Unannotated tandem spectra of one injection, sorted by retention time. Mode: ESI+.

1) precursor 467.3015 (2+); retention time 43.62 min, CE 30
```text
> [73.029]=106
> [80.055]=82
> [87.045]=173
> [89.061]=999
> [91.594]=337
> [102.068]=95
> [131.070]=70
> [133.086]=834
> [149.117]=110
> [177.112]=259
```

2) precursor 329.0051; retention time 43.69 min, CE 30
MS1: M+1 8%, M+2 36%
```text
> [91.055]=21
> [98.985]=999
> [159.042]=139
> [174.992]=97
> [184.970]=145
> [227.016]=71
> [283.283]=24
> [303.802]=25
```

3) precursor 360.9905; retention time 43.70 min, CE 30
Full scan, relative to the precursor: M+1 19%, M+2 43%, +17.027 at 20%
```text
> [55.038]=393
> [71.050]=374
> [132.045]=717
> [146.943]=424
> [260.921]=480
> [278.926]=448
> [296.936]=941
> [305.260]=521
> [338.982]=999
```

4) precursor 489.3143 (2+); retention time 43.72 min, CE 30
```text
> [80.055]=112
> [89.061]=999
> [91.593]=136
> [133.086]=813
> [177.113]=245
> [199.126]=79
> [327.254]=113
> [367.474]=73
> [407.375]=73
> [463.412]=83
```

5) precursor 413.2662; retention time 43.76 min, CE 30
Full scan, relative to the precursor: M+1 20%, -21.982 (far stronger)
```text
> [72.909]=76
> [208.957]=115
> [210.972]=86
> [226.968]=251
> [251.003]=685
> [269.014]=999
> [287.023]=84
> [311.062]=520
> [317.235]=103
> [413.268]=144
```

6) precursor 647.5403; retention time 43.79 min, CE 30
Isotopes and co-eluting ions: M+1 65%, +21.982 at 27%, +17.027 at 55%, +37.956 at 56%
```text
> [69.070]=999
> [133.101]=288
> [187.149]=291
> [189.164]=918
> [249.187]=337
> [420.460]=317
> [438.241]=335
```

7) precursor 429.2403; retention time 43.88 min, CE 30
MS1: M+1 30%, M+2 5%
```text
> [77.957]=432
> [161.108]=498
> [233.028]=445
> [317.239]=469
> [320.088]=481
> [327.079]=999
> [386.407]=446
```

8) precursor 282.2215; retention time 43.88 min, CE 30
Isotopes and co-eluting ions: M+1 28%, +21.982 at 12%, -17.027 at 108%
```text
> [74.017]=48
> [85.902]=52
> [110.884]=48
> [112.896]=56
> [135.946]=67
> [143.042]=55
> [150.027]=55
> [223.062]=71
> [225.044]=92
> [282.222]=999
```

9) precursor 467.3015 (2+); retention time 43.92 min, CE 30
```text
> [73.029]=92
> [80.055]=138
> [87.045]=120
> [89.061]=999
> [91.592]=384
> [102.068]=134
> [124.081]=91
> [133.086]=998
> [149.118]=137
> [177.113]=325
```

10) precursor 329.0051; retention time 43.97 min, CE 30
```text
> [98.985]=999
> [105.959]=22
> [159.042]=169
> [174.993]=79
> [176.990]=38
> [184.969]=204
> [227.017]=110
```

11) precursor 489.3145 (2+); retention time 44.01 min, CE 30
```text
> [73.029]=115
> [87.045]=159
> [89.061]=999
> [91.594]=220
> [102.068]=130
> [124.081]=141
> [133.086]=687
> [149.118]=98
> [177.112]=352
> [221.139]=151
```

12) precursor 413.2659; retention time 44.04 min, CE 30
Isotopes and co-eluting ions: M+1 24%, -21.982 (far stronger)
```text
> [208.957]=136
> [225.959]=112
> [226.966]=385
> [251.004]=644
> [269.014]=999
> [292.272]=81
> [301.145]=89
> [311.060]=686
> [413.267]=127
```

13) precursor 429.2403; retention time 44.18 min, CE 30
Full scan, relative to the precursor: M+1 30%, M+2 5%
```text
> [85.980]=393
> [190.128]=556
> [327.077]=999
> [372.707]=501
> [399.279]=465
```

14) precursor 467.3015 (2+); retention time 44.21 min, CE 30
```text
> [73.029]=102
> [87.045]=133
> [89.061]=999
> [91.591]=159
> [91.596]=87
> [102.068]=117
> [124.081]=153
> [133.086]=838
> [134.090]=81
> [177.112]=302
```

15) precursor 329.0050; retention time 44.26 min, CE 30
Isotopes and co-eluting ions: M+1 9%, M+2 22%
```text
> [90.978]=30
> [95.098]=24
> [98.985]=999
> [142.049]=20
> [159.042]=172
> [159.862]=27
> [174.993]=121
> [176.990]=61
> [184.970]=159
> [227.017]=62
```

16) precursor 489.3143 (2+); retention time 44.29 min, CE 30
```text
> [87.045]=104
> [89.061]=999
> [91.594]=224
> [102.069]=137
> [131.070]=86
> [133.086]=668
> [149.117]=153
> [155.099]=112
> [177.112]=429
> [283.178]=89
```

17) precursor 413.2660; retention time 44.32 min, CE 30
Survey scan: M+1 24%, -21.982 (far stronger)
```text
> [53.007]=81
> [183.913]=109
> [210.972]=83
> [226.967]=350
> [228.984]=140
> [251.003]=945
> [269.013]=999
> [287.024]=119
> [311.061]=589
> [413.266]=128
```

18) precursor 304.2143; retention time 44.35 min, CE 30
```text
> [69.071]=293
> [111.117]=999
> [112.121]=72
> [199.169]=67
```

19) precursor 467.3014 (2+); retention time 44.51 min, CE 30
```text
> [73.029]=110
> [80.055]=146
> [87.045]=210
> [89.061]=978
> [91.590]=113
> [91.596]=141
> [102.068]=85
> [133.086]=999
> [149.118]=140
> [177.112]=304
```

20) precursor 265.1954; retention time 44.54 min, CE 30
```text
> [84.961]=999
> [97.008]=677
> [102.971]=226
> [127.073]=267
> [139.055]=254
> [139.073]=310
> [145.017]=263
> [149.023]=147
> [163.028]=714
> [205.075]=383
```

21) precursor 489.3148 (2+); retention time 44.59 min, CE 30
```text
> [73.029]=100
> [80.055]=95
> [87.045]=185
> [89.060]=999
> [91.592]=118
> [102.068]=156
> [107.071]=90
> [133.086]=737
> [177.112]=287
> [221.139]=112
```

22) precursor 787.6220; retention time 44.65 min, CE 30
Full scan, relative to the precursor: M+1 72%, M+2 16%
```text
> [70.700]=335
> [81.754]=391
> [91.258]=372
> [91.590]=840
> [91.596]=999
> [129.066]=452
> [142.300]=413
> [184.073]=772
> [214.898]=507
> [397.507]=421
```

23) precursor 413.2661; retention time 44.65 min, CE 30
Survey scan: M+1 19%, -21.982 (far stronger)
```text
> [114.894]=88
> [142.184]=73
> [197.921]=76
> [226.967]=266
> [251.003]=728
> [268.987]=117
> [269.014]=999
> [301.141]=99
> [311.061]=627
> [413.267]=160
```

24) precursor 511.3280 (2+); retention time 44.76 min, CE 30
```text
> [87.045]=193
> [89.060]=999
> [91.590]=441
> [91.596]=542
> [133.086]=706
> [177.112]=170
> [617.793]=186
> [737.324]=169
> [849.520]=153
> [991.086]=166
```

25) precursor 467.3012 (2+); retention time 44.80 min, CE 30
```text
> [73.029]=165
> [80.055]=87
> [87.045]=189
> [89.060]=999
> [91.590]=266
> [91.597]=105
> [124.081]=177
> [133.086]=780
> [149.118]=182
> [177.112]=223
```

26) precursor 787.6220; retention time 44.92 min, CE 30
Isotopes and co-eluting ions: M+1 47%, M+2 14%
```text
> [66.888]=484
> [159.903]=598
> [179.891]=631
> [184.074]=999
> [355.739]=745
> [673.653]=763
```

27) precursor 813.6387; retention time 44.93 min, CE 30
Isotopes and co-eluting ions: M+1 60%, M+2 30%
```text
> [129.880]=853
> [184.820]=880
> [209.821]=819
> [252.893]=949
> [291.863]=991
> [641.648]=991
> [768.174]=985
> [779.278]=999
```

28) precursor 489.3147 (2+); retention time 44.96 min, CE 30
```text
> [87.045]=171
> [89.061]=999
> [91.590]=108
> [91.596]=155
> [102.068]=207
> [124.081]=116
> [133.086]=678
> [149.117]=89
> [177.112]=239
> [327.253]=119
```

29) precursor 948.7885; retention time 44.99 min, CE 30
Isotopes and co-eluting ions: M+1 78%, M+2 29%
```text
> [67.055]=789
> [69.071]=282
> [81.071]=796
> [95.086]=569
> [97.102]=372
> [109.102]=999
> [119.126]=263
> [121.102]=580
> [123.117]=309
```

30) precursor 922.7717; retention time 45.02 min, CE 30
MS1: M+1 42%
```text
> [81.070]=656
> [95.086]=666
> [109.102]=999
> [142.833]=515
> [326.962]=409
> [358.247]=416
> [459.253]=450
> [526.946]=487
> [586.065]=440
> [740.070]=492
```

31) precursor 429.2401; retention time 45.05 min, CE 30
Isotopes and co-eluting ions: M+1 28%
```text
> [136.818]=482
> [148.985]=484
> [203.081]=519
> [206.219]=534
> [302.253]=511
> [327.078]=999
```

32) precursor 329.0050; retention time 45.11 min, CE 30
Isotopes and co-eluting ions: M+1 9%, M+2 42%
```text
> [98.985]=999
> [159.042]=165
> [174.993]=100
> [176.989]=45
> [184.970]=221
> [227.017]=54
> [288.202]=23
```

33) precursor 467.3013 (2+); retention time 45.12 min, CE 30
```text
> [80.055]=189
> [87.045]=118
> [89.061]=999
> [91.594]=113
> [102.068]=113
> [124.081]=132
> [133.086]=970
> [134.089]=73
> [149.117]=132
> [177.112]=374
```

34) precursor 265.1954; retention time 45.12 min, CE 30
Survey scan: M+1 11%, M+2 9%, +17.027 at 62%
```text
> [84.960]=999
> [97.008]=694
> [102.971]=175
> [112.896]=135
> [127.073]=231
> [139.055]=302
> [139.073]=258
> [145.017]=233
> [163.028]=655
> [205.075]=398
```

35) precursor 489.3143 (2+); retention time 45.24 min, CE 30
```text
> [73.029]=114
> [87.045]=148
> [89.061]=999
> [91.592]=581
> [133.086]=780
> [149.118]=103
> [177.113]=435
> [189.142]=99
> [201.686]=102
> [221.139]=116
```

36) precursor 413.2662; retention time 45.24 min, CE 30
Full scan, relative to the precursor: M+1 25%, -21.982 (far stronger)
```text
> [191.810]=80
> [210.971]=108
> [226.967]=178
> [251.004]=715
> [253.020]=79
> [269.013]=999
> [311.061]=697
> [329.073]=130
> [342.276]=77
> [413.268]=159
```

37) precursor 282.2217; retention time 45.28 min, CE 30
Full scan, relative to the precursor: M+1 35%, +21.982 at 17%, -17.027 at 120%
```text
> [69.070]=70
> [90.977]=44
> [95.086]=73
> [114.894]=45
> [135.947]=43
> [188.838]=41
> [220.122]=46
> [223.064]=56
> [225.043]=123
> [282.222]=999
```

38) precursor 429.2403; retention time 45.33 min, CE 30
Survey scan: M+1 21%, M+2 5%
```text
> [261.850]=552
> [270.077]=691
> [327.080]=999
> [358.033]=582
```

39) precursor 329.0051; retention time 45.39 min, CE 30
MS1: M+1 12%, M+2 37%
```text
> [98.985]=999
> [116.995]=26
> [138.861]=23
> [140.915]=21
> [159.042]=160
> [174.993]=92
> [176.989]=44
> [184.970]=180
> [227.017]=90
```

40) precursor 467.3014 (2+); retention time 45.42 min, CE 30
```text
> [73.029]=102
> [87.045]=140
> [89.061]=999
> [91.595]=203
> [102.068]=91
> [124.081]=115
> [133.086]=845
> [177.112]=310
> [515.962]=80
> [922.030]=76
```

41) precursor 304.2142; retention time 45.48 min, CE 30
```text
> [69.071]=282
> [71.050]=21
> [111.117]=999
> [112.121]=75
> [199.170]=67
```

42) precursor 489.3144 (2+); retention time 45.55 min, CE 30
```text
> [73.029]=138
> [87.045]=124
> [89.061]=999
> [91.592]=257
> [102.068]=114
> [133.086]=808
> [149.117]=126
> [155.099]=125
> [177.112]=260
> [221.139]=101
```

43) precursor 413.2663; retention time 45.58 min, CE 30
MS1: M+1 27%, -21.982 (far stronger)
```text
> [192.963]=134
> [208.956]=184
> [226.968]=181
> [251.004]=809
> [269.014]=999
> [287.026]=110
> [301.140]=133
> [311.061]=677
> [371.120]=99
> [413.266]=174
```

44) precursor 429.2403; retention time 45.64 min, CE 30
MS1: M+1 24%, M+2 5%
```text
> [56.030]=554
> [63.908]=592
> [327.079]=999
> [370.126]=843
> [371.870]=748
```

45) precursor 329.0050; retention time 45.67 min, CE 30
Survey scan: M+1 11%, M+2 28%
```text
> [98.985]=999
> [112.896]=26
> [116.995]=25
> [131.096]=22
> [159.042]=151
> [174.993]=89
> [176.989]=36
> [184.970]=249
> [227.016]=147
> [238.777]=21
```

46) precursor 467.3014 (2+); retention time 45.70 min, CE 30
```text
> [73.029]=79
> [87.045]=202
> [89.061]=999
> [91.593]=432
> [107.071]=70
> [133.086]=902
> [149.117]=131
> [155.099]=103
> [177.113]=374
> [221.139]=123
```

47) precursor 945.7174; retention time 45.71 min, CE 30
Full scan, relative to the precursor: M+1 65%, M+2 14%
```text
> [79.002]=679
> [107.008]=767
> [184.783]=903
> [797.592]=961
> [815.339]=914
> [861.034]=999
```

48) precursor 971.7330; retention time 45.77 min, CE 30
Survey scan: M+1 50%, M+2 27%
```text
> [72.582]=479
> [91.593]=999
> [139.626]=454
> [194.814]=434
> [220.712]=480
> [535.909]=503
> [749.210]=599
```

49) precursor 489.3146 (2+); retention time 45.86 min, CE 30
```text
> [87.045]=146
> [89.061]=999
> [91.591]=91
> [91.595]=107
> [102.068]=89
> [133.086]=627
> [177.112]=245
> [227.320]=85
> [327.253]=108
> [459.605]=98
```

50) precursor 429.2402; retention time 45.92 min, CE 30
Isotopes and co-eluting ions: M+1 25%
```text
> [111.068]=328
> [112.896]=330
> [119.848]=348
> [190.993]=331
> [327.079]=999
> [413.821]=362
```

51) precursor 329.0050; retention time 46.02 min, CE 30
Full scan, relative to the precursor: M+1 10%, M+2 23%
```text
> [81.956]=21
> [98.985]=999
> [159.042]=143
> [174.993]=69
> [176.990]=52
> [184.970]=196
> [227.017]=105
```

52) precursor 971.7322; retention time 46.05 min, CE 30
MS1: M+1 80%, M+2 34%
```text
> [101.074]=862
> [137.937]=741
> [165.948]=738
> [382.668]=997
> [440.950]=800
> [455.118]=964
> [639.749]=999
```

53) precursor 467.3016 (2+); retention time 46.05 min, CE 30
```text
> [73.029]=126
> [80.055]=115
> [87.045]=155
> [89.061]=999
> [91.594]=197
> [102.068]=94
> [133.086]=735
> [149.118]=110
> [155.100]=116
> [177.112]=261
```

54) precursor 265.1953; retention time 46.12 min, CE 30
```text
> [84.961]=999
> [97.008]=713
> [102.971]=197
> [127.073]=267
> [139.055]=289
> [139.072]=262
> [145.017]=342
> [163.028]=748
> [181.039]=151
> [205.075]=334
```

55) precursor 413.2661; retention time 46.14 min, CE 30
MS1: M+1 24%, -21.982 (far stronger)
```text
> [183.913]=89
> [197.897]=63
> [208.956]=118
> [210.972]=97
> [226.967]=175
> [244.978]=72
> [251.003]=598
> [269.014]=999
> [311.061]=618
```

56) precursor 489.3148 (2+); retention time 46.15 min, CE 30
```text
> [87.045]=137
> [89.061]=999
> [91.590]=115
> [91.596]=194
> [102.068]=141
> [124.081]=131
> [133.086]=700
> [149.118]=114
> [177.112]=255
> [327.255]=115
```

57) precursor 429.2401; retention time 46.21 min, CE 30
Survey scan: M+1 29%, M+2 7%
```text
> [55.021]=285
> [105.891]=340
> [246.015]=390
> [327.076]=999
> [390.902]=393
```

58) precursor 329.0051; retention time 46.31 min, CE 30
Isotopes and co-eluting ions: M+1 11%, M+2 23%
```text
> [98.985]=999
> [112.896]=21
> [135.115]=21
> [159.042]=185
> [174.993]=82
> [176.989]=29
> [184.969]=203
> [227.018]=69
> [295.804]=27
> [305.940]=22
```

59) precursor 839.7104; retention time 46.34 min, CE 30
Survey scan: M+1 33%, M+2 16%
```text
> [73.927]=407
> [292.311]=440
> [609.143]=464
> [681.998]=532
> [705.127]=474
> [839.703]=999
```

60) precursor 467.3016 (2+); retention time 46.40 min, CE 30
```text
> [87.045]=114
> [89.061]=999
> [91.593]=118
> [102.068]=100
> [107.071]=77
> [133.086]=789
> [149.118]=79
> [155.099]=96
> [177.112]=309
> [658.880]=66
```

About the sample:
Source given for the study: Reticulitermes speratus
Instrument: Q Exactive
Run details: isolate: WMC_MT548; organism: Reticulitermes speratus; tissue: Worker midgut content
Repository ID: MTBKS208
